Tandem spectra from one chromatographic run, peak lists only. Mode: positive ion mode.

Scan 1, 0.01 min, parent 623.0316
623.0320|100;
540.0057|88;
558.0166|33;
477.9896|29;
475.9929|19;
455.9874|17;
393.9709|15;
413.9752|12;
331.9539|11;
415.9736|10;
541.0089|9;
351.9601|8;
269.9368|6;
289.9420|6;
457.9816|5;
329.9554|5;
478.9865|4;
125.9903|4;
291.9381|4;
373.9611|4;
353.9518|4;
395.9674|4

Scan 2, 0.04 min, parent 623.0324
623.0330|100;
540.0050|78;
477.9896|32;
558.0173|28;
393.9702|20;
475.9928|17;
455.9877|13;
415.9710|10;
541.0079|9;
413.9767|9;
331.9518|8;
457.9820|7;
289.9430|6;
351.9585|5;
353.9548|5;
373.9609|4

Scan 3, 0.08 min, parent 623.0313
623.0320|100;
540.0059|87;
477.9891|37;
558.0165|28;
475.9915|19;
393.9701|15;
455.9871|13;
415.9720|12;
413.9781|12;
331.9538|11;
541.0075|11;
351.9590|9;
290.9263|6;
457.9798|6;
289.9380|4;
559.0183|4;
478.9893|4;
333.9469|4;
291.9362|4

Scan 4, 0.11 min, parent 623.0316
623.0322|100;
540.0047|82;
477.9894|34;
558.0145|28;
475.9942|17;
393.9695|17;
455.9863|14;
413.9764|12;
415.9718|10;
541.0086|9;
351.9595|8;
331.9540|8;
289.9421|6;
457.9835|5;
353.9513|5;
329.9571|5;
333.9530|4;
559.0223|4

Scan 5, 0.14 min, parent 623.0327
623.0305|100;
540.0059|93;
558.0146|33;
477.9892|29;
393.9703|24;
475.9918|20;
455.9856|13;
413.9781|11;
351.9601|11;
541.0073|11;
415.9712|10;
331.9521|8;
289.9429|7;
457.9834|6;
290.9271|4;
125.9909|4;
373.9609|4;
353.9586|4

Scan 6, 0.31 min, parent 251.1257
136.0603|100;
137.0660|12;
124.0377|12;
119.0340|6;
123.0788|5;
171.1147|5;
125.0601|4;
121.0653|4;
133.1007|4

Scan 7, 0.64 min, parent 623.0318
540.0069|100;
623.0325|99;
477.9878|32;
558.0146|26;
475.9925|24;
393.9701|22;
455.9895|19;
413.9783|12;
415.9717|11;
331.9555|9;
541.0104|8;
351.9591|7;
353.9550|6;
269.9352|5;
289.9421|5;
457.9840|5;
290.9246|5;
478.9840|4;
496.0009|4;
292.9276|4

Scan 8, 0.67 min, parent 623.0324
623.0312|100;
540.0051|78;
477.9900|30;
558.0153|21;
455.9873|18;
475.9921|17;
393.9715|15;
541.0083|12;
413.9784|12;
331.9540|9;
415.9704|9;
289.9436|7;
351.9594|5;
457.9828|4;
333.9531|4;
353.9496|4

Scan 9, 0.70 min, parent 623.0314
623.0327|100;
540.0063|82;
477.9878|31;
558.0172|28;
475.9937|18;
393.9713|15;
415.9699|13;
455.9864|13;
413.9744|11;
541.0067|11;
331.9555|10;
289.9442|7;
351.9577|6;
290.9280|5;
269.9380|4;
559.0196|4;
373.9670|4;
391.9708|4

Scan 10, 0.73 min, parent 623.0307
623.0314|100;
540.0049|79;
477.9880|30;
558.0132|30;
475.9944|18;
393.9688|18;
455.9880|15;
413.9776|15;
415.9736|12;
541.0059|11;
331.9536|9;
289.9428|6;
457.9859|6;
351.9603|6;
559.0191|5

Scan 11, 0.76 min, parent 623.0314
623.0314|100;
540.0063|89;
477.9892|32;
558.0176|29;
393.9698|19;
455.9884|17;
475.9911|16;
415.9740|12;
413.9763|12;
541.0096|10;
331.9536|8;
353.9553|7;
351.9590|6;
457.9833|6;
269.9344|5;
291.9371|5;
329.9584|4;
289.9445|4;
478.9923|4;
395.9650|4

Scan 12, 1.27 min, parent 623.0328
623.0314|100;
540.0063|79;
477.9889|33;
558.0160|28;
475.9933|17;
393.9698|16;
455.9881|14;
415.9723|13;
541.0136|9;
413.9766|8;
331.9548|6;
289.9431|6;
351.9623|5;
269.9384|5;
457.9791|5;
125.9915|4;
290.9312|4;
353.9559|4;
559.0280|4;
478.9884|3;
373.9648|3

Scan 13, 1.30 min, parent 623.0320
623.0318|100;
540.0059|84;
477.9892|35;
558.0162|27;
393.9712|17;
455.9877|17;
475.9952|17;
541.0066|12;
413.9781|12;
415.9706|9;
331.9525|8;
351.9585|7;
395.9626|5;
290.9269|5;
289.9396|4;
478.9839|4;
457.9860|4

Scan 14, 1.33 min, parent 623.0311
623.0334|100;
540.0065|93;
477.9888|40;
558.0172|28;
393.9697|21;
475.9922|20;
455.9892|14;
331.9517|14;
413.9753|12;
541.0079|11;
415.9749|10;
457.9826|8;
289.9400|7;
351.9559|7;
290.9286|5;
478.9944|5;
373.9662|5;
333.9500|4

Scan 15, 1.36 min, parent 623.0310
623.0315|100;
540.0067|76;
477.9882|33;
558.0154|29;
475.9935|20;
455.9858|19;
393.9702|19;
413.9750|14;
415.9736|11;
541.0069|11;
351.9576|8;
331.9550|6;
289.9453|5;
291.9360|4;
373.9639|4;
559.0197|4;
457.9843|4;
269.9378|4;
353.9565|4

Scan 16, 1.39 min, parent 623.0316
623.0325|100;
540.0056|80;
477.9898|31;
558.0173|29;
455.9868|18;
393.9709|18;
475.9926|16;
413.9790|10;
415.9731|9;
541.0082|8;
331.9549|8;
457.9845|6;
351.9586|6;
478.9854|5;
289.9424|4;
395.9702|4

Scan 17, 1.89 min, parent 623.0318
623.0319|100;
540.0067|89;
477.9882|36;
558.0165|33;
475.9921|24;
393.9701|19;
455.9866|16;
413.9744|13;
541.0074|12;
415.9743|11;
351.9581|7;
331.9508|6;
457.9789|5;
289.9425|5;
395.9657|4

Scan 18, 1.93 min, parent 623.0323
623.0328|100;
540.0048|88;
477.9881|31;
558.0153|29;
475.9954|21;
393.9709|18;
455.9883|16;
415.9721|15;
541.0114|12;
413.9763|11;
331.9508|11;
351.9588|9;
457.9824|6;
289.9428|6;
478.9820|5;
395.9687|5;
353.9517|5;
373.9639|4

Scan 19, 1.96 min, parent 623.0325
623.0316|100;
540.0065|87;
477.9886|31;
558.0164|29;
455.9852|18;
475.9938|18;
393.9713|17;
415.9706|11;
413.9793|10;
541.0078|10;
331.9539|8;
457.9808|5;
395.9650|5;
351.9590|5;
287.9472|4;
353.9576|4

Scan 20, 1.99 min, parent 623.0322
623.0327|100;
540.0047|85;
558.0159|27;
477.9896|27;
393.9703|19;
475.9925|16;
455.9890|14;
415.9748|13;
541.0094|11;
413.9782|10;
331.9542|8;
351.9586|7;
457.9807|5;
333.9498|4;
395.9653|4;
478.9947|4;
289.9434|4;
287.9434|4;
290.9295|4

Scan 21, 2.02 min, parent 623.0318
623.0323|100;
540.0060|90;
477.9887|38;
558.0157|35;
475.9929|22;
393.9706|19;
455.9870|17;
415.9718|15;
413.9760|12;
331.9554|10;
541.0106|9;
351.9588|8;
353.9563|6;
289.9431|6;
457.9783|5;
291.9365|4;
290.9262|4;
395.9594|4

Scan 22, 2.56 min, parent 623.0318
623.0328|100;
540.0064|85;
477.9892|31;
558.0167|30;
475.9955|21;
455.9881|16;
393.9715|12;
413.9756|11;
415.9737|10;
331.9528|9;
541.0070|9;
457.9855|6;
351.9583|6;
353.9537|6;
287.9464|5;
395.9693|5;
329.9572|5;
391.9716|5;
289.9493|5;
559.0168|5;
269.9340|4;
478.9874|4

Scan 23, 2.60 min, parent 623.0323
623.0326|100;
540.0058|80;
558.0185|28;
477.9883|27;
393.9706|19;
475.9930|18;
455.9858|14;
415.9719|11;
331.9547|11;
413.9759|9;
541.0044|9;
289.9457|7;
351.9627|6;
457.9809|5;
559.0234|5;
329.9585|4;
287.9465|4

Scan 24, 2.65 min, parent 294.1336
294.1350|100;
124.0387|83;
276.1230|52;
202.1079|25;
99.0794|21;
145.0488|13;
123.1160|11;
250.1428|10;
143.0921|9;
81.0694|9;
216.1242|9;
102.0922|8;
159.0657|8;
237.1121|8;
71.0847|7;
125.0434|7;
84.0806|6;
99.0435|5;
203.1070|5;
277.1290|5;
171.1033|4;
123.0812|4;
95.0856|4;
227.1393|4;
235.1310|4;
205.0382|4;
245.1477|4;
126.0519|3;
242.1371|3;
184.1319|3;
278.1324|3;
110.0963|3;
127.1129|3;
85.0648|3;
146.0481|3;
120.0775|3

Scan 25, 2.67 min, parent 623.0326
623.0323|100;
540.0062|85;
477.9903|33;
558.0166|32;
475.9946|17;
393.9718|16;
455.9854|14;
413.9793|11;
415.9740|10;
541.0116|10;
331.9551|9;
351.9584|6;
457.9823|5;
478.9926|5;
391.9807|5;
353.9567|5;
289.9433|5;
311.9469|5;
371.9700|4;
333.9488|4;
373.9687|4

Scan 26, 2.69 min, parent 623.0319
623.0316|100;
540.0060|89;
477.9882|33;
558.0165|25;
455.9863|16;
393.9690|15;
475.9937|15;
541.0068|12;
413.9774|12;
415.9709|12;
331.9536|7;
457.9815|7;
351.9619|5;
559.0168|4;
395.9705|4;
478.9846|4

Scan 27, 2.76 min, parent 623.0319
623.0317|100;
540.0065|80;
477.9883|31;
558.0157|27;
393.9702|18;
475.9922|18;
455.9880|17;
541.0090|13;
413.9763|11;
415.9707|10;
331.9532|10;
457.9812|8;
351.9577|7;
289.9399|5;
329.9581|5;
353.9582|5;
391.9755|4

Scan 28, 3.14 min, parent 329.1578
165.0655|100;
261.9898|33;
278.9941|28;
166.0668|11;
119.0720|11;
166.0227|8;
262.9942|8;
167.0707|7;
123.0778|6;
86.9382|6;
183.0619|6;
233.0022|5;
132.0575|5;
164.0582|5;
259.9975|5;
208.0327|5;
146.0556|5;
170.0596|5;
279.9973|5;
244.9990|4;
329.1555|4;
145.0531|4;
231.9922|3;
273.9904|3;
107.0845|3;
118.0631|3;
97.0651|3;
149.0571|3;
255.1186|3;
142.0604|3;
148.0647|2;
152.0223|2;
109.1006|2;
130.0627|2;
99.0439|2;
243.9875|2

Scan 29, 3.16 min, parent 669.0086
345.0023|100;
346.9998|64;
349.1248|30;
274.9978|17;
346.0060|16;
364.9840|14;
341.1602|12;
169.9782|12;
323.1462|11;
295.1498|11;
339.1409|11;
365.1927|10;
209.0795|10;
179.0703|9;
276.9913|9;
381.1908|9;
351.1361|9;
197.0780|8;
365.1544|8;
379.1684|8;
366.9839|8;
367.1741|7;
327.1433|7;
311.1432|7;
281.1346|7;
351.1816|7;
329.1571|7;
325.1298|7;
353.1520|7;
255.1207|6;
347.9968|6;
279.1631|6;
352.9862|6;
211.0922|6;
193.0831|6;
369.2302|6

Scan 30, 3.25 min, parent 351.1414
351.1419|100;
333.1314|90;
239.0896|27;
334.1339|21;
221.0772|11;
257.1001|10;
181.0834|9;
349.1659|7;
137.0602|4;
335.1365|4;
181.0387|4;
222.0834|3;
179.1069|3;
122.0648|3;
93.0649|3;
123.0746|3;
177.0583|3;
131.0701|3;
177.1239|3;
123.0390|3;
257.0586|3;
205.0924|3;
240.0896|3;
192.0722|3;
223.0960|3;
95.0496|3;
232.1692|3;
207.1003|2;
135.0785|2;
119.0892|2;
200.0824|2

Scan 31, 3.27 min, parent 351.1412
333.1324|100;
351.1417|87;
239.0912|36;
334.1335|15;
221.0782|13;
295.1505|11;
131.0475|10;
181.0831|8;
349.1655|8;
293.1377|8;
95.0483|7;
237.0916|7;
124.0802|6;
291.1567|6;
119.0862|6;
193.0907|6;
139.0751|6;
164.0798|6;
105.0707|5;
187.1100|5;
98.0661|5;
207.1046|5;
148.0772|4;
165.1265|4;
257.0999|4;
113.0593|4;
218.1020|4;
119.0512|4;
321.1281|4;
130.0643|4;
81.0333|4;
157.0975|4;
287.0364|4;
149.1022|4;
261.1003|4;
264.0950|4

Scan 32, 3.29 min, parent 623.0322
623.0316|100;
540.0060|80;
477.9871|30;
558.0161|26;
393.9710|20;
475.9950|17;
455.9868|15;
415.9720|15;
413.9777|12;
541.0081|9;
365.1211|6;
351.9594|6;
269.9344|5;
351.1388|5;
331.9560|5;
204.9756|4

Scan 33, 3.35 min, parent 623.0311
623.0322|100;
540.0051|76;
477.9881|24;
558.0146|19;
475.9944|16;
393.9728|15;
455.9871|12;
415.9708|9;
413.9758|8;
331.9536|8;
351.9570|7;
541.0128|7;
457.9842|5;
395.9677|4;
478.9898|4;
559.0125|4

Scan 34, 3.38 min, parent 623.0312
623.0309|100;
540.0059|86;
477.9888|29;
558.0180|28;
475.9940|18;
455.9853|15;
393.9709|15;
541.0123|11;
413.9741|10;
415.9730|10;
351.9577|8;
331.9529|7;
457.9832|6;
478.9838|5;
353.9575|4;
373.9633|4;
333.9482|4

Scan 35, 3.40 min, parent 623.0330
623.0322|100;
540.0063|82;
477.9884|34;
558.0150|26;
475.9914|18;
455.9858|17;
393.9690|16;
541.0095|15;
331.9556|12;
413.9752|10;
415.9704|9;
457.9797|6;
351.9596|5;
478.9836|5;
323.1442|5;
269.9366|4;
373.9647|4;
559.0264|4

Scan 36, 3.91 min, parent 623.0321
623.0317|100;
540.0060|75;
477.9901|29;
558.0174|26;
393.9678|18;
475.9939|16;
455.9875|12;
541.0114|11;
415.9722|9;
413.9756|9;
351.9583|7;
331.9546|6;
457.9827|5;
289.9451|4;
290.9313|4;
559.0204|4;
353.9518|3;
113.0596|3

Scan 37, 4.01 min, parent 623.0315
623.0318|100;
540.0061|85;
477.9897|30;
558.0171|27;
393.9695|18;
455.9858|17;
475.9958|15;
413.9748|12;
541.0074|12;
415.9733|11;
385.0877|8;
331.9530|7;
351.9610|5;
395.9652|5;
289.9425|5;
478.9894|5;
411.9795|5;
457.9903|5;
123.0406|5;
353.9557|5;
269.9341|5;
559.0170|4

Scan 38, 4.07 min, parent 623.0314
623.0320|100;
540.0060|77;
477.9883|34;
558.0132|25;
393.9702|19;
475.9946|17;
455.9860|13;
413.9735|13;
331.9537|9;
415.9727|9;
541.0109|8;
351.9587|6;
395.9694|5;
289.9395|5;
457.9815|5;
478.9868|4;
269.9393|4;
125.9887|4;
245.9379|4

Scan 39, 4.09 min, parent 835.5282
451.2914|100;
452.2945|26;
324.1918|24;
296.1974|19;
100.1113|14;
453.2983|6;
72.0811|5;
325.1988|4;
383.2640|3;
197.1249|2;
297.2008|2;
123.0413|2

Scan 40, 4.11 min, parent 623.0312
623.0317|100;
540.0055|79;
477.9896|34;
558.0165|25;
475.9951|19;
413.9778|16;
541.0105|15;
455.9851|14;
393.9693|10;
415.9736|9;
331.9547|8;
559.0190|5;
225.1277|5;
353.9535|5;
457.9809|5

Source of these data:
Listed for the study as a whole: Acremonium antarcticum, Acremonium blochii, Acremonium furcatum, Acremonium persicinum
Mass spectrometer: impact HD
Preparation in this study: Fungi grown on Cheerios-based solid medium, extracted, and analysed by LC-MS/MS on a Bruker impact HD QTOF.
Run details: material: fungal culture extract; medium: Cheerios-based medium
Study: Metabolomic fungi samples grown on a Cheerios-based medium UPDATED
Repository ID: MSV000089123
